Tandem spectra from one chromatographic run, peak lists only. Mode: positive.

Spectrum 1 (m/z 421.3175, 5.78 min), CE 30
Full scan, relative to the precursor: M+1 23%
{376.2595, 10000} {377.2625, 1866}

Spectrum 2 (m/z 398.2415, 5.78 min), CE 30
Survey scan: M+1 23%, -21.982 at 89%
{184.0735, 301} {264.2693, 145} {398.2415, 10000}

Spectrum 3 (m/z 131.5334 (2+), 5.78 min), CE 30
{86.0964, 3713} {88.0042, 4387} {89.0019, 1301} {90.5068, 2191} {97.0095, 1057} {99.5123, 10000} {100.0142, 702} {100.5099, 2671} {111.0203, 5854} {112.0181, 1192}

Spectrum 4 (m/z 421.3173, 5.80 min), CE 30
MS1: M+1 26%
{376.2589, 856} {377.2625, 10000} {378.2657, 3149}

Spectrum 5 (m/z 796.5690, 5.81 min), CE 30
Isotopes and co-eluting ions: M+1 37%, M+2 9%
{184.0735, 9062} {376.2599, 10000} {475.2459, 3567} {724.6489, 3611}

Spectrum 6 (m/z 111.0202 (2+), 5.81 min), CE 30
{79.4978, 3145} {87.0040, 2539} {88.0042, 4941} {88.5031, 10000} {90.5069, 1235} {91.0058, 2839} {99.5122, 4919} {100.0111, 6138} {100.5097, 1265} {111.0202, 2229}

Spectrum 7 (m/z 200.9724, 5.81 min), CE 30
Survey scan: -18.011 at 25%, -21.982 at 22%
{49.4808, 7627} {55.6564, 7212} {59.2206, 7344} {67.1570, 8120} {114.9724, 10000} {115.4599, 7998} {180.5946, 8672}

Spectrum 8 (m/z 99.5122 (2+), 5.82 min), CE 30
{55.9015, 572} {59.0604, 10000} {60.0445, 978} {101.0710, 1688} {181.7708, 492}

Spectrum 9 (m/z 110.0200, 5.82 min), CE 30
{42.0339, 3962} {77.9987, 4082} {78.9989, 858} {87.0040, 10000} {88.0042, 6177} {91.0058, 526} {97.0094, 1782} {98.0137, 445} {100.0111, 1125} {110.0200, 2491}

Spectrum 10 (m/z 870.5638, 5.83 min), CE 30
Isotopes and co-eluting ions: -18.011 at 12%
{531.2392, 479} {532.2441, 327} {533.2546, 5664} {591.2609, 335} {592.2679, 5396} {593.2752, 10000}

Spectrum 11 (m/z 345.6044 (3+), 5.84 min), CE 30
{123.1173, 7856} {135.8754, 2703} {193.1389, 5605} {202.1083, 6455} {274.5702, 2759} {302.1981, 5137} {311.2953, 6362} {326.2698, 2576} {368.3528, 10000} {675.3208, 2581}

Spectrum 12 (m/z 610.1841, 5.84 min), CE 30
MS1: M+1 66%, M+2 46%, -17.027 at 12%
{91.0574, 3987} {114.0734, 4622} {167.0554, 2067} {221.0844, 2472} {239.0951, 4839} {285.0097, 7031} {299.0619, 5039} {355.0701, 10000} {356.0713, 2126} {418.9952, 2725}

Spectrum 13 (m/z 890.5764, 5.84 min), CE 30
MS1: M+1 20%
{532.2424, 6680} {533.2456, 6929} {550.2516, 3333} {560.2365, 3960} {561.2404, 4453} {592.2635, 8174} {593.2666, 10000} {594.2693, 3391} {610.2714, 4692} {611.2766, 5112}

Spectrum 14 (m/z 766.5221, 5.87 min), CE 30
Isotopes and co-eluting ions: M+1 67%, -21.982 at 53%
{86.9827, 356} {95.0856, 432} {103.1233, 414} {144.1022, 490} {256.0497, 454} {256.0890, 394} {319.1837, 380} {340.3217, 968} {437.1938, 10000} {438.1988, 1454}

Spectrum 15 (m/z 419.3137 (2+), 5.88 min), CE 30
{123.1169, 6045} {184.1335, 2252} {202.1076, 7617} {216.1232, 4412} {283.2634, 7407} {312.2537, 6729} {312.7552, 2372} {340.3210, 10000} {341.2441, 1909} {341.3239, 1807}

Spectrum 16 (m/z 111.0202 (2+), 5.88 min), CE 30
{79.4979, 3359} {87.0040, 2321} {88.0042, 5171} {88.5031, 10000} {91.0058, 3198} {98.5120, 1422} {99.5122, 5767} {100.0112, 6616} {100.5098, 1556} {111.0203, 2764}

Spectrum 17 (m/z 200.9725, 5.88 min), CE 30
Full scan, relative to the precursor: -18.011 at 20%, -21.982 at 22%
{71.0774, 10000} {96.8355, 8809}

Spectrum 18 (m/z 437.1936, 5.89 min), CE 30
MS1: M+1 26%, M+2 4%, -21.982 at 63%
{303.1204, 240} {437.1935, 10000}

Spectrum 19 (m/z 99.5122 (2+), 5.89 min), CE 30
{48.0765, 418} {59.0604, 10000} {60.0445, 800} {66.1371, 422} {80.6970, 455} {101.0711, 1365}

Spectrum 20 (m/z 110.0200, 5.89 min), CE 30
{42.0339, 4197} {77.9987, 4358} {78.9989, 1029} {87.0040, 10000} {88.0042, 8403} {91.0059, 697} {97.0095, 2380} {98.0137, 701} {100.0110, 1345} {110.0200, 2817}

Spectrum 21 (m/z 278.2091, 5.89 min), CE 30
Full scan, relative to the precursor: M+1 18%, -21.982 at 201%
{119.1076, 1512} {149.0233, 10000} {219.0572, 2445} {278.2114, 8711}

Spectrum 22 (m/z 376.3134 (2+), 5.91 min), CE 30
{85.0650, 2240} {123.1167, 4014} {184.1335, 3259} {202.1078, 6436} {302.1963, 2394} {311.2946, 7617} {326.2683, 4531} {368.3526, 10000} {369.3571, 2534} {611.5011, 2271}

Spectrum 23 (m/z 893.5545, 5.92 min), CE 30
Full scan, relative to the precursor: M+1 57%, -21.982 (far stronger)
{539.2418, 10000} {540.2451, 2192}

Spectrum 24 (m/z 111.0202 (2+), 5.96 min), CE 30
{79.4978, 3020} {87.0040, 2081} {88.0042, 5571} {88.5031, 10000} {90.5069, 1349} {91.0058, 3342} {99.5123, 6104} {100.0112, 6631} {100.5098, 1465} {111.0203, 2844}

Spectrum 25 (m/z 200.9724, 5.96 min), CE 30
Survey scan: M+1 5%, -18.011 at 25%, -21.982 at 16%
{48.3716, 8452} {59.4192, 9595} {77.2751, 10000}

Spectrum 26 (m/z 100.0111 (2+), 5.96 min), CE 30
{48.6503, 316} {52.6959, 358} {55.9225, 307} {59.0604, 10000} {60.0444, 1106} {69.2057, 421} {83.0858, 393} {128.0021, 323} {162.3318, 363} {173.7104, 402}

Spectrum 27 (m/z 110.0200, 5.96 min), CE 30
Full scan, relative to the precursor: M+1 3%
{42.0339, 4067} {77.9987, 4058} {78.9990, 822} {87.0040, 10000} {88.0042, 8535} {89.0085, 546} {97.0095, 2266} {98.0134, 687} {100.0111, 1504} {110.0201, 2729}

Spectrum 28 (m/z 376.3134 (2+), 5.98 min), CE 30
{81.0700, 1412} {102.0914, 10000} {123.1168, 4961} {302.1959, 4009} {303.2005, 703} {311.2945, 4160} {312.2996, 1125} {368.3525, 7822} {369.3566, 1954} {568.4543, 1367}

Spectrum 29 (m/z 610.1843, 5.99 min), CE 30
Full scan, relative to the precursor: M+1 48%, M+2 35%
{73.0468, 5581} {91.0574, 2510} {221.0849, 2886} {239.0951, 4700} {285.0099, 7188} {299.0621, 4810} {355.0705, 10000} {356.0735, 2196} {418.9950, 2292} {531.2369, 2153}

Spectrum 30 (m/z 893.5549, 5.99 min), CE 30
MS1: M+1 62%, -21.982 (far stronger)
{539.2415, 10000} {540.2443, 2253}

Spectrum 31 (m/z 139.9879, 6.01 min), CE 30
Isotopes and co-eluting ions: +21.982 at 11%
{57.9349, 707} {59.9837, 356} {74.0966, 2123} {98.9614, 804} {101.9671, 341} {116.9719, 10000} {117.9698, 1710} {139.9879, 6094}

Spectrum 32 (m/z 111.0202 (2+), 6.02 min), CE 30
{79.4979, 3369} {87.0041, 2111} {88.0043, 5254} {88.5032, 10000} {90.5070, 1550} {91.0058, 3455} {99.5123, 6616} {100.0112, 7173} {100.5099, 1812} {111.0203, 3689}

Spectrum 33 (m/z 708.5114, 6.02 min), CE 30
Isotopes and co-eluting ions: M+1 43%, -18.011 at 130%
{368.3532, 680} {369.3548, 330} {439.2027, 1527} {495.2660, 10000} {496.2682, 1764} {551.3289, 5850} {552.3318, 1429} {607.3878, 1591} {608.3964, 443}

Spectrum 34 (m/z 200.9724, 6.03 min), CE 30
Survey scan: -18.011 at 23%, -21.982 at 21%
{73.8490, 9291} {87.2529, 8787} {95.1744, 9213} {143.0264, 10000} {150.1751, 9228} {168.7451, 9228}

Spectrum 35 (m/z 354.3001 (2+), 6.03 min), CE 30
{102.0913, 1569} {103.0757, 2324} {123.1171, 4905} {140.1438, 2091} {258.1699, 10000} {308.9029, 2045} {311.2942, 7109} {312.2984, 1589} {368.3528, 7729} {369.3566, 1598}

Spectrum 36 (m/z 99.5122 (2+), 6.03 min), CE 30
{55.6405, 327} {59.0604, 10000} {60.0444, 1166} {90.1232, 344} {101.0708, 1682} {112.8835, 373} {197.9546, 439}

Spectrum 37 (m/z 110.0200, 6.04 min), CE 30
{42.0339, 4268} {77.9988, 4050} {78.9990, 1040} {87.0041, 10000} {88.0043, 9243} {89.0083, 761} {97.0095, 2003} {98.0137, 881} {100.0112, 1625} {110.0200, 2847}

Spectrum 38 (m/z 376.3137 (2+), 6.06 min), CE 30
{81.0700, 1295} {102.0914, 10000} {123.1169, 5278} {302.1963, 3862} {311.2949, 4299} {312.2986, 836} {368.3526, 8169} {369.3556, 2064} {441.3332, 847} {568.4575, 1788}

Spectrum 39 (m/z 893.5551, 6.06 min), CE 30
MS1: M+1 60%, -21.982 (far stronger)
{539.2416, 10000} {540.2452, 2185}

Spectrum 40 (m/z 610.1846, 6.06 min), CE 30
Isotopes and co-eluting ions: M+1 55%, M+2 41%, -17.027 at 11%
{73.0469, 5215} {91.0573, 2786} {114.0735, 2341} {239.0952, 4387} {285.0098, 7959} {299.0619, 4963} {355.0706, 10000} {356.0685, 2321} {418.9956, 2200} {531.2354, 2379}

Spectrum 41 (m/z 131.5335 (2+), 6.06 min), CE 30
{86.0964, 4033} {88.0043, 3704} {89.0019, 1080} {90.5070, 2255} {97.0096, 1096} {99.5123, 10000} {100.5099, 2710} {108.5171, 652} {111.0203, 5581} {112.0179, 1624}

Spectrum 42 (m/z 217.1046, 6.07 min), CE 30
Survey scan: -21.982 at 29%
{58.8035, 626} {63.3884, 547} {95.7815, 584} {147.6459, 632} {159.9375, 557} {194.2315, 618} {217.1047, 10000}

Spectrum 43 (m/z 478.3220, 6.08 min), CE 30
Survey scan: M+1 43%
{223.1741, 85} {303.9911, 85} {337.2738, 197} {469.4436, 83} {478.3218, 10000}

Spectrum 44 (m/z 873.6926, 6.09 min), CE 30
{533.2548, 1656} {534.2580, 4331} {535.2607, 3230} {592.2684, 930} {593.2731, 5215} {594.2775, 10000} {595.2814, 6812} {596.2852, 782}

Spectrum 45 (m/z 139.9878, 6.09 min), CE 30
{57.9349, 496} {74.0965, 1984} {98.9614, 623} {114.0891, 342} {116.9719, 10000} {117.9700, 2301} {139.9880, 4441}

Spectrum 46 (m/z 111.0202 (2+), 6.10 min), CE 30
{79.4979, 3125} {87.0040, 2585} {88.0042, 6646} {88.5031, 10000} {90.5069, 1625} {91.0058, 3430} {99.5123, 6865} {100.0112, 6895} {100.5098, 1924} {111.0203, 3855}

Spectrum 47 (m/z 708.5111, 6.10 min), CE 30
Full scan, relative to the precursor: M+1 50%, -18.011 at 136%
{439.2023, 1462} {495.2660, 10000} {496.2694, 1948} {551.3281, 5513} {552.3333, 1350} {607.3912, 1738} {608.3954, 511}

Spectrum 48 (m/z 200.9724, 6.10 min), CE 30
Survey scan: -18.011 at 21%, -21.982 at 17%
{75.9138, 8771} {134.0489, 9687} {154.0424, 9303} {174.8852, 10000}

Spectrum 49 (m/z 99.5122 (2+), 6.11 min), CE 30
{45.2209, 538} {59.0604, 10000} {60.0445, 1243} {67.1125, 443} {68.6708, 439} {83.0856, 452} {97.3659, 500} {101.0712, 2437} {154.5716, 519} {182.7628, 440}

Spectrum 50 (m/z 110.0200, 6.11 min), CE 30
{42.0339, 4275} {77.9988, 4041} {78.9990, 1185} {87.0040, 10000} {88.0042, 8398} {89.0082, 755} {97.0096, 2184} {98.0134, 1075} {100.0111, 1289} {110.0201, 3281}

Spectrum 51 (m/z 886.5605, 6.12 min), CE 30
{503.2445, 792} {515.2443, 1027} {531.2386, 5884} {548.2419, 986} {549.2495, 2303} {559.2335, 3787} {590.2526, 452} {591.2597, 10000} {608.2628, 1350} {609.2701, 4116}

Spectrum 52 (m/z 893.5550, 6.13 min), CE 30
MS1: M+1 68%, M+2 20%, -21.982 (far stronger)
{539.2413, 10000} {540.2440, 2263}

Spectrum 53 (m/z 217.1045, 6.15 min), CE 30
{55.4619, 600} {69.0651, 514} {217.1046, 10000}

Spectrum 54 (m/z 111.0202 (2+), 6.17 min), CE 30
{79.4979, 3232} {87.0040, 3591} {88.0042, 6880} {88.5031, 10000} {91.0058, 3147} {98.5120, 2164} {99.5122, 7915} {100.0111, 7236} {100.5098, 2123} {111.0202, 4353}

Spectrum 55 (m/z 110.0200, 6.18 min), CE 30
{42.0339, 3748} {77.9987, 3660} {78.9989, 773} {87.0040, 10000} {88.0042, 6836} {89.0083, 685} {97.0095, 1566} {98.0136, 877} {100.0109, 714} {110.0200, 3423}

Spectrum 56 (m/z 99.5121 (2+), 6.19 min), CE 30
{59.0604, 10000} {60.0444, 737} {70.9294, 359} {73.5478, 343} {101.0214, 356} {101.0708, 1824} {104.0378, 375} {118.3944, 363}

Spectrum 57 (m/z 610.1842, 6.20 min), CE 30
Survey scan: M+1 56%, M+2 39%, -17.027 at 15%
{73.0468, 5083} {91.0574, 3748} {149.0451, 2483} {221.0844, 3181} {239.0949, 4290} {285.0096, 7632} {299.0619, 4646} {355.0700, 10000} {356.0705, 2404} {531.2377, 3010}

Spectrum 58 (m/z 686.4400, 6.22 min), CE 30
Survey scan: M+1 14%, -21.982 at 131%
{73.0469, 165} {187.1116, 1631} {188.1154, 339} {269.1907, 316} {283.2820, 119} {359.0291, 207} {360.0294, 151} {361.0280, 161} {389.2341, 149} {686.4393, 10000}

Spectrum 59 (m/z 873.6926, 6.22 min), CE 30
{533.2547, 1637} {534.2578, 4324} {535.2606, 3384} {592.2679, 952} {593.2732, 5171} {594.2771, 10000} {595.2811, 6851} {596.2841, 705}

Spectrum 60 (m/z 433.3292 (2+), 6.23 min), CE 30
{123.1169, 5786} {184.1340, 2800} {202.1077, 7661} {216.1224, 5474} {311.2950, 6392} {324.2178, 1985} {326.2690, 4102} {368.3530, 10000} {369.3572, 2078} {416.2289, 1810}

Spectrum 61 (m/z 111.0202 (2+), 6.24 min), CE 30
{79.4978, 3296} {87.0040, 6787} {88.0042, 8003} {88.5031, 9771} {89.5067, 2700} {91.0058, 3440} {98.5120, 3350} {99.5123, 10000} {100.0111, 7295} {111.0203, 4773}

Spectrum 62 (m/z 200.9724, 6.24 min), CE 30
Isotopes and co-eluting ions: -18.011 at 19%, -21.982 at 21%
{50.4946, 10000} {81.2036, 8606} {100.6895, 8435} {108.2718, 7812}

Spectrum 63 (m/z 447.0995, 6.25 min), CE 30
{57.0698, 300} {88.0756, 2695} {270.2792, 10000} {271.2822, 1887}

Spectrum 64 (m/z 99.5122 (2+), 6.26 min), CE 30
{51.9080, 334} {59.0604, 10000} {60.0445, 1113} {88.3193, 358} {94.7254, 368} {101.0713, 1230} {123.9712, 368} {129.7234, 321} {136.4392, 329} {136.9322, 343}

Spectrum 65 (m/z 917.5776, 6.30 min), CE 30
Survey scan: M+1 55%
{503.2429, 3831} {521.2540, 2269} {552.2732, 3708} {565.2439, 7549} {566.2518, 1766} {579.2612, 10000} {580.2649, 3870} {606.2473, 2048} {607.2534, 4856} {639.2805, 6074}

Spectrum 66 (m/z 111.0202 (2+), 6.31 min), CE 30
{77.9987, 3953} {87.0040, 9927} {88.0042, 8374} {88.5031, 8462} {89.5067, 4678} {91.0058, 2966} {98.5120, 6675} {99.5122, 10000} {100.0111, 6245} {111.0202, 5562}

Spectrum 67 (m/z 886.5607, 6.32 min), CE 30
{503.2442, 794} {515.2438, 1025} {531.2382, 6030} {548.2416, 974} {549.2490, 2303} {559.2329, 3833} {590.2526, 440} {591.2590, 10000} {608.2621, 1365} {609.2694, 4138}

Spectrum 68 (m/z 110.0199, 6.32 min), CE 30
{42.0339, 2878} {68.9933, 410} {77.9987, 3989} {87.0040, 10000} {88.0042, 2693} {89.0083, 377} {96.0093, 392} {97.0095, 853} {98.0137, 833} {110.0200, 3682}

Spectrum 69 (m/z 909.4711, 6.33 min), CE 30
{511.2467, 1241} {537.2258, 9106} {538.2291, 1760} {555.2363, 3743} {581.2156, 4697} {587.2627, 2656} {613.2419, 1719} {631.2523, 3970} {632.2552, 963} {909.4702, 10000}

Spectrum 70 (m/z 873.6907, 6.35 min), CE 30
{533.2548, 1793} {534.2581, 4214} {535.2609, 3020} {592.2686, 931} {593.2734, 5396} {594.2774, 10000} {595.2815, 6577} {596.2845, 674}

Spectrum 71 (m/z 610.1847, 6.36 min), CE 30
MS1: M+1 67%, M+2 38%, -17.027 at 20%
{91.0574, 3477} {114.0734, 4797} {239.0952, 4763} {285.0098, 7148} {299.0619, 4670} {355.0703, 10000} {418.9960, 2646} {531.2391, 4470} {559.2337, 3359} {591.2605, 4021}

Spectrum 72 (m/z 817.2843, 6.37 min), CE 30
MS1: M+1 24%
{91.0543, 4624} {92.0576, 565} {184.0734, 6909} {185.0769, 781} {291.0654, 1827} {292.0685, 531} {309.0760, 10000} {310.0793, 3079} {321.0760, 1099} {399.1230, 1071}

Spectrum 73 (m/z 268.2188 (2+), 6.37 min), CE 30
{57.0698, 1349} {69.0700, 10000} {81.0700, 2744} {83.0857, 2178} {95.0856, 2869} {107.0862, 1359} {121.1014, 2720} {135.1172, 1848} {203.1804, 1685} {227.1819, 1354}

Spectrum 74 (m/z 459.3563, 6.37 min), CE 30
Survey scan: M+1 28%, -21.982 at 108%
{51.0380, 157} {51.0406, 434} {235.9615, 141} {327.1288, 134} {343.0270, 139} {459.3558, 10000}

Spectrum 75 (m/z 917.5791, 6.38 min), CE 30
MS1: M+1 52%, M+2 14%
{503.2442, 3486} {521.2532, 2396} {552.2732, 3853} {565.2451, 6748} {579.2603, 10000} {580.2663, 3362} {606.2465, 2031} {607.2551, 5132} {639.2816, 5981} {640.2861, 1539}

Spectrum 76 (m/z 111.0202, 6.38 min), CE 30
{42.0339, 3513} {77.9987, 4150} {87.0040, 10000} {88.0042, 5903} {89.0017, 1131} {91.0059, 1167} {97.0096, 1295} {99.0135, 856} {100.0111, 2739} {111.0203, 2888}

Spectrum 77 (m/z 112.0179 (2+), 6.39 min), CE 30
{79.4979, 3284} {88.0042, 7993} {88.5032, 10000} {89.0019, 4504} {91.0058, 2856} {97.0096, 2051} {99.5123, 8984} {100.0112, 7173} {100.5100, 4741} {112.0180, 3086}

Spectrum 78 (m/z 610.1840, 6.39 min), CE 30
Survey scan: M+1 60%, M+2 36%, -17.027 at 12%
{73.0469, 10000} {91.0573, 6543} {239.0950, 4431} {285.0102, 8018} {286.0101, 5684} {287.0079, 4312} {299.0615, 6162} {355.0704, 7822} {356.0701, 7729} {357.0690, 7598}

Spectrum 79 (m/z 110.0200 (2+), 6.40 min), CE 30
{77.9987, 4702} {86.5057, 875} {87.0040, 10000} {88.0042, 1954} {89.5067, 5439} {98.5121, 6616} {99.5123, 2079} {110.0201, 4373} {113.9637, 2710} {131.9742, 1207}

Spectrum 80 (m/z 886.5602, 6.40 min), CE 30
{503.2441, 780} {515.2440, 1072} {531.2382, 6011} {548.2416, 958} {549.2490, 2386} {559.2329, 3772} {590.2526, 462} {591.2590, 10000} {608.2620, 1373} {609.2693, 4153}

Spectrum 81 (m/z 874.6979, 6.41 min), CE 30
{533.2551, 1102} {534.2580, 3618} {535.2608, 4277} {536.2635, 1904} {592.2686, 461} {593.2730, 3113} {594.2770, 8101} {595.2806, 10000} {596.2844, 4604} {597.2867, 341}

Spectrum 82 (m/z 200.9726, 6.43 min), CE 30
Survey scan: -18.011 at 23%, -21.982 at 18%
{121.0764, 10000}

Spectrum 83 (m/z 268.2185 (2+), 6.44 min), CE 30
{69.0699, 6411} {81.0701, 963} {83.0855, 1321} {95.0856, 1527} {98.9842, 10000} {109.1014, 1624} {119.0854, 1130} {121.1015, 1357} {133.1011, 1143} {199.1492, 1390}

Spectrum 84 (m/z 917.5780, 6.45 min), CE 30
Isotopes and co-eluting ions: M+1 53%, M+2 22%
{503.2447, 3765} {521.2554, 2446} {547.2323, 1737} {552.2731, 3801} {565.2448, 7451} {579.2606, 10000} {580.2650, 3730} {606.2486, 2272} {607.2545, 5283} {639.2806, 6377}

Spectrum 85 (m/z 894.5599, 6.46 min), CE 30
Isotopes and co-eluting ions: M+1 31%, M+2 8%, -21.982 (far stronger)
{539.2413, 10000} {540.2446, 5723} {541.2463, 685}

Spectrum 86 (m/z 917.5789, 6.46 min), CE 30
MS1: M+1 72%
{503.2443, 4548} {552.2715, 4507} {565.2444, 8433} {566.2481, 5322} {579.2608, 10000} {580.2642, 7812} {607.2539, 6006} {608.2592, 3362} {639.2816, 5605} {640.2862, 4084}

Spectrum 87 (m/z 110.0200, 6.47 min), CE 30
{42.0339, 2644} {77.9987, 4248} {86.0064, 366} {87.0040, 10000} {88.0042, 1072} {90.0081, 325} {96.0095, 340} {98.0137, 498} {99.0134, 491} {110.0201, 3691}

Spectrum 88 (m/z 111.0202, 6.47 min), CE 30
{42.0339, 2991} {77.9987, 4651} {87.0041, 10000} {88.0042, 3406} {89.0018, 834} {91.0059, 645} {97.0095, 674} {99.0131, 649} {100.0111, 1192} {111.0203, 1725}

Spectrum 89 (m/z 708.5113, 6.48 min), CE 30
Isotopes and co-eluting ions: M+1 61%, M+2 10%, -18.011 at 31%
{439.2036, 2072} {440.2071, 988} {495.2659, 10000} {496.2694, 6191} {497.2725, 764} {551.3287, 4929} {552.3322, 4316} {553.3364, 451} {607.3907, 1197} {608.3951, 1176}

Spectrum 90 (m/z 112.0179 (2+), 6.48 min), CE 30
{79.4978, 2637} {88.0042, 10000} {88.5031, 8330} {89.0019, 5103} {90.5068, 2869} {91.0058, 3223} {99.5122, 9990} {100.0111, 5742} {100.5098, 5215} {112.0179, 3047}

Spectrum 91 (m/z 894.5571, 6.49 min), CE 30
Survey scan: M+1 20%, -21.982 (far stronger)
{539.2415, 10000} {540.2447, 5903} {541.2462, 641}

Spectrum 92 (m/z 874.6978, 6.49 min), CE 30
{533.2548, 1140} {534.2579, 3713} {535.2608, 4548} {536.2634, 1907} {592.2681, 505} {593.2728, 3293} {594.2770, 8584} {595.2805, 10000} {596.2840, 4617} {597.2876, 347}

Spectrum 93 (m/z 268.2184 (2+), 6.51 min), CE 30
{69.0699, 10000} {95.0855, 1609} {107.0858, 1638} {109.1012, 1956} {121.1013, 1658} {133.1011, 1578} {159.1167, 1274} {173.1326, 1464} {175.1481, 1390} {199.1476, 1525}

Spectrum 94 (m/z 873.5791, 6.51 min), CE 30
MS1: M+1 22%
{533.2542, 754} {534.2575, 2776} {535.2604, 4521} {536.2632, 3020} {537.2675, 494} {593.2721, 2053} {594.2764, 6699} {595.2801, 10000} {596.2839, 7085} {597.2872, 1377}

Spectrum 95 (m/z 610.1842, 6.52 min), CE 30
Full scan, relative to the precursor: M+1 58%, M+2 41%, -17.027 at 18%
{73.0468, 4768} {91.0573, 3303} {239.0951, 4253} {285.0099, 7729} {299.0615, 5034} {355.0703, 10000} {531.2383, 5781} {559.2342, 4194} {591.2590, 5103} {592.2635, 3291}

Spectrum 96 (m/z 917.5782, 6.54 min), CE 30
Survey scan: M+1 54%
{503.2439, 3408} {521.2551, 2277} {547.2338, 1644} {552.2728, 3977} {565.2448, 6973} {579.2606, 10000} {580.2651, 3806} {606.2466, 2167} {607.2550, 5093} {639.2817, 6489}

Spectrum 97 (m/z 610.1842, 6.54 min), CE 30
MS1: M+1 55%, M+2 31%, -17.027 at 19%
{73.0468, 10000} {91.0574, 5879} {239.0951, 4861} {285.0096, 8320} {286.0100, 5215} {287.0058, 4121} {299.0613, 6167} {355.0699, 9062} {356.0706, 7388} {357.0689, 7285}

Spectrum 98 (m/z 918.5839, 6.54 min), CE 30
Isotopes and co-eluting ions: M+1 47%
{503.2436, 4045} {552.2731, 4106} {565.2447, 7847} {566.2469, 4934} {579.2604, 10000} {580.2646, 8105} {607.2546, 5513} {608.2587, 3005} {639.2806, 5015} {640.2845, 4353}

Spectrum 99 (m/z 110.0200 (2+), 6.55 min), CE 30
{77.9987, 4578} {86.5056, 690} {87.0040, 10000} {89.5067, 5098} {98.5120, 7026} {99.5122, 841} {110.0201, 5249} {113.9637, 2795} {131.9742, 1159} {154.9902, 837}

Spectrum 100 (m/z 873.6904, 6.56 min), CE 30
{533.2548, 1826} {534.2580, 4258} {535.2607, 3201} {592.2689, 938} {593.2734, 5254} {594.2773, 10000} {595.2812, 6704} {596.2843, 637}

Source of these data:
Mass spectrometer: Thermo Orbitrap Exploris 120
Run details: treatment: thermophilic isolate inoculated, 55 C for 48 hours; method: positive ion mode; strain: isolate ER1; group: thermophile; material: sterilized milk culture; chromatography: Reversed phase; ACQUITY UPLC HSS T3 (150 x 2.1mm,1.8um)
Title: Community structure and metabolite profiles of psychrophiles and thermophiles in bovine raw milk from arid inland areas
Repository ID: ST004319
